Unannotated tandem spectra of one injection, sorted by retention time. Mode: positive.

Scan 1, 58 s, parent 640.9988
#m/e|height
308.9747|999
194.0017|969
582.0167|823
617.9711|823
345.9994|764
294.2118|735
566.4093|735
377.6913|705
554.6523|705
260.9359|676
338.1746|676
518.6968|676
602.9870|676
603.0256|676
396.9431|617
478.3751|588
538.0081|588
310.8683|558
512.7460|529
326.9833|500

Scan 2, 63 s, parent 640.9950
#m/e|height
640.9926|999
602.0295|365
517.9604|313
290.9015|304
353.9520|295
480.3243|261
422.5099|252
499.9221|243
490.4982|235
187.0408|226
344.8748|226
474.0198|217
601.8987|217
195.0969|209
637.8055|209
471.3445|200
563.2392|200
582.0403|200
406.8573|191
477.9143|191
617.2830|191
474.9890|182
479.9881|182
537.0220|182
610.8272|165
510.0573|156
548.0514|148
622.0017|148
494.9245|139

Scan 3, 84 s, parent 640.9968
#m/e|height
640.9991|999
602.0392|278
552.8914|254
229.9874|222
586.8988|222
355.0018|214
566.1770|214
347.9628|206
542.8032|182
391.9886|174
549.4028|174
550.7625|174
492.0262|166
412.3262|159
514.8748|159
560.8417|159
331.9462|151
594.0784|151
242.9245|143
420.9454|143
442.0110|143
458.7686|143
517.1107|143
562.0061|143
352.9391|135
479.9156|135
629.2323|135
537.9686|127
550.8593|127

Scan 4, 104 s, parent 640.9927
#m/e|height
640.9921|999
602.0181|386
352.8788|360
408.0772|360
266.9046|346
390.8362|346
460.3585|333
622.0224|333
502.0617|306
388.9083|266
534.8415|266
290.9256|253
413.9816|240
431.9878|240
547.9974|213

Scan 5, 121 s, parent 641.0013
#m/e|height
641.0024|999
500.5049|859
518.0039|813
437.0895|790
622.0201|767
264.0274|720
509.9673|697
552.2632|674
603.0278|651
534.4933|604
524.9045|581
602.0536|581
529.1203|558
445.0673|534
554.7996|511
403.0229|465
472.9398|465
324.8219|418
548.0120|418
236.8899|395
390.8816|395
243.9411|372
288.9818|372
304.9850|372
535.1442|372

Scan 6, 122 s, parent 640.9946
#m/e|height
300.9456|999
508.1194|971
221.0123|860
454.9112|860
502.1154|805
640.9990|805
568.4991|749
452.9893|694
331.2146|666
378.8584|638
380.9898|638
602.0233|611
460.9493|555
215.0173|527
415.8834|527
249.0900|500
288.9539|500
548.8710|500
582.0382|472
566.8042|444

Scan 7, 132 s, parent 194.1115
#m/e|height
194.1150|999
135.0477|256
175.0686|149
125.0274|114
152.9577|79
138.0010|76
165.0086|66
190.9715|60
177.0007|54
185.0241|51

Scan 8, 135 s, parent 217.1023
#m/e|height
217.1063|999
193.9438|146
175.9864|99
183.0079|96
88.9806|93
204.9788|89
181.0495|86
173.0551|83
199.0983|83
144.0087|79
157.0480|79
152.9831|76
164.9047|69
174.9921|69
100.9920|66
144.9782|66
132.0027|63
157.0243|56
192.9988|56
98.9768|53

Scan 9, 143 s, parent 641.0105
#m/e|height
641.0108|999
286.9610|358
451.9093|326
578.8298|282
320.9155|250
621.9995|250
300.9790|239
478.6954|239
603.0272|239
191.0521|217
408.0411|217
508.0722|217
578.9694|217
382.3638|206
478.9588|206
461.9818|195
582.0145|195
369.0018|185
602.0318|185
371.9628|174
397.4442|174
526.9642|174
605.0490|174

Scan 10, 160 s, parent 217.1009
#m/e|height
217.1027|999
193.0049|204
188.9849|111
187.0084|105
211.0155|105
180.0305|102
167.9984|99
178.0170|96
84.9563|93
168.9964|80
174.9555|80
200.9869|74
194.9955|71
154.9386|65
151.0749|56
191.0662|49

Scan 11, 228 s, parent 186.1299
#m/e|height
163.1147|999
145.1074|223
75.0257|189
162.0052|173
181.1271|151
186.1327|128
127.0926|112
123.0845|95
165.0086|90
128.1244|79
164.1075|72
102.9674|63
132.9735|63
182.1337|61
183.1295|61
169.0499|56
137.0142|50
162.9651|43
79.0211|40
149.0291|38

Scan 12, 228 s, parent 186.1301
#m/e|height
163.1147|999
186.1294|351
181.1296|213
127.0892|170
182.1247|158
145.1009|141
143.9971|98
164.0647|86
165.0528|78
181.9520|75
107.0542|72
183.0102|69
116.9989|66
155.0334|63
163.8973|58
98.9748|55
129.0945|55
143.0890|55
143.9726|55
169.0161|55
145.9249|52
164.0267|52

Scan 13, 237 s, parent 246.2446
#m/e|height
246.2443|999
155.0039|108
224.9410|79
228.2334|77
174.9918|72
88.0717|61
205.0752|61
117.9983|54
173.0898|54
106.0898|52
229.2400|52
165.0007|50
143.0160|47
177.0079|45
170.9978|43
188.9374|43
167.0411|41
199.1883|38

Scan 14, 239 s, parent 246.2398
#m/e|height
106.0839|999
209.9907|617
161.0588|489
210.1483|489
225.0251|489
211.0115|468
115.0072|404
99.0383|362

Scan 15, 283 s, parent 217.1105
#m/e|height
174.0757|999
117.1196|951
207.0237|951
195.0514|856
204.9545|761
202.0412|642
211.0058|642
176.9978|571
193.0437|571
191.0981|547
203.0580|500
117.9922|476
148.9929|404
197.0237|404

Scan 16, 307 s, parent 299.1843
#m/e|height
299.1829|999
220.0313|94
163.0297|80
209.1920|80
185.0817|77
240.2378|74
80.9475|65
247.2105|62
230.9160|56
236.0533|56
241.9339|56
257.0289|56
275.2527|56
283.1758|50

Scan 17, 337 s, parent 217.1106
#m/e|height
184.9809|999
208.0270|946
181.0913|894
127.0063|841
146.9984|841
196.9813|762
185.0137|710
134.8858|500

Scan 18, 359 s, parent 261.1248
#m/e|height
261.1288|999
219.0287|158
237.9810|111
228.0809|107
233.0862|98
259.1739|95
165.0435|89
206.9949|82
223.8359|82
207.0894|73
232.1267|66
243.1804|63
250.9070|63
204.9824|60
83.0492|57
219.1007|54
255.0083|54

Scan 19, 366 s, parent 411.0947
#m/e|height
411.0939|999
194.9729|76
87.0529|73
144.9848|68
161.9390|66
118.9459|63
351.2020|60
389.1088|58
80.9460|55
295.9579|55
279.1444|52
236.9835|50
238.1226|50
359.2370|50
369.1082|50
237.0370|47
239.1871|47
295.0786|47
402.8743|47
275.0359|42
304.9748|42
403.0023|42

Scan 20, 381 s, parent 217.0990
#m/e|height
187.1101|999
149.0084|874
205.1088|843
160.9847|718
145.0406|656
193.0067|656
126.9695|624
151.9385|531

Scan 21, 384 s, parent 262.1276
#m/e|height
179.9690|999
194.0909|726
205.9984|726
246.2318|696
135.0054|636
208.9289|605
245.9625|605

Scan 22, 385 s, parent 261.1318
#m/e|height
261.1315|999
214.0066|44
245.9821|37
200.0062|35
220.9340|35
185.9418|31
121.0732|28
238.0369|28

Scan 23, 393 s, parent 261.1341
#m/e|height
261.1318|999
220.9778|113
239.8036|95
149.0964|68
125.0697|66
237.0333|60
165.0906|53
220.2554|50
111.0813|42

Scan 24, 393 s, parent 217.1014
#m/e|height
217.1043|999
209.0283|105
177.0444|102
191.9818|96
155.9988|93
169.9906|78
133.9281|69
200.1252|60
205.1263|60
164.9994|57

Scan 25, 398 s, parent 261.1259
#m/e|height
244.1176|999
204.0441|536
243.1768|536
155.0011|512
236.9874|512
243.1115|414

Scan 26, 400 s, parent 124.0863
#m/e|height
124.0857|999
83.0588|91
96.0823|88
84.9582|85
113.9581|75

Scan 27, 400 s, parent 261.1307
#m/e|height
261.1309|999
142.9977|124
125.0414|80
88.9508|70

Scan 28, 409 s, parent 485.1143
#m/e|height
485.1108|999
223.0494|61
396.1517|59
431.0709|57
118.9938|55
330.9934|48
395.1007|46
483.2682|44
424.8842|42
327.2726|40
403.0383|40
218.0753|36
334.9081|36
410.1263|34
465.0379|32
390.9179|31
455.1077|31
483.3150|31

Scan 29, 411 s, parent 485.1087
#m/e|height
485.1109|999
440.9691|95
483.4190|83
305.0022|80
173.0147|77
321.9013|77
117.9982|71
171.0137|71
99.9792|65
395.8247|65
117.0940|62
233.0475|62
371.1017|59
215.1604|56
274.9513|56
288.9361|56
144.9853|54
273.0655|54
299.0593|51
343.0266|48
407.9000|48

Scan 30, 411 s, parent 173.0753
#m/e|height
173.0785|999
149.9383|190
148.9632|117
109.0977|62
120.9559|62
126.0997|60
171.0081|55
150.0484|50
131.9274|44
159.9895|39

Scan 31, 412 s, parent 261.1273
#m/e|height
261.1301|999
244.1397|89
258.0971|65
132.9868|56
204.0104|50

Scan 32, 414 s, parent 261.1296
#m/e|height
261.1299|999
194.9779|50
96.0896|41

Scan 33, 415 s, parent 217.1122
#m/e|height
101.0704|999
195.1144|885
152.9947|856
161.0581|856
177.9926|828
82.9473|714

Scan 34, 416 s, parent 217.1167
#m/e|height
201.0219|999

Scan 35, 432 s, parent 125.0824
#m/e|height
125.0861|999
107.0637|181
108.0656|171

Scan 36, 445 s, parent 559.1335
#m/e|height
559.1364|999
155.9886|74
426.6662|72
309.1761|66
290.0284|60
445.0164|57
467.0244|57
461.1030|55
299.0586|49
373.0943|49
225.0444|47
315.1289|47
538.9775|42
225.0637|40
427.0945|40
514.2562|40
208.0408|38
324.8992|38
556.5147|34

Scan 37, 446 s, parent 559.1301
#m/e|height
559.1307|999
357.0724|42
373.1018|40
287.0114|36
371.0995|32
283.7375|31
544.1893|29
394.9425|27
550.8610|24
297.0977|21
303.2244|20
388.1889|20
90.9711|18
495.0203|18
463.2713|17
283.2592|16
372.0887|16
382.8217|16
433.2668|16
487.9862|16
301.2148|15
466.9714|14

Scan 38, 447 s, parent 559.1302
#m/e|height
559.1309|999
266.9930|59
226.0384|52
372.1008|45
301.0596|40
259.0692|39
557.5345|35
225.0383|33
198.0688|26
297.0872|26
373.0995|26
137.0924|25
223.0656|21
301.2113|21
334.8311|21
357.0780|21
536.9999|21
557.0385|21
466.9289|20
280.1194|19
300.0703|19
513.9350|19

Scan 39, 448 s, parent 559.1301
#m/e|height
559.1295|999
371.0984|103
223.0612|99
393.1312|83
213.1116|80
291.1924|71
132.9932|69
431.2558|67
373.0994|62
293.1322|55
356.1393|53
374.1066|53
540.4028|53
356.9891|48
372.1054|48
318.1788|44
520.1164|44
541.2844|44
554.1412|44
501.2360|41
543.1497|39
450.3984|37
519.0512|37

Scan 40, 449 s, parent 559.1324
#m/e|height
559.1297|999
284.9924|114
505.1220|111
498.9752|101
371.0989|94
357.0769|76
391.1411|76
133.0990|73
147.0570|66
301.0563|59

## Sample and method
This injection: blank injection
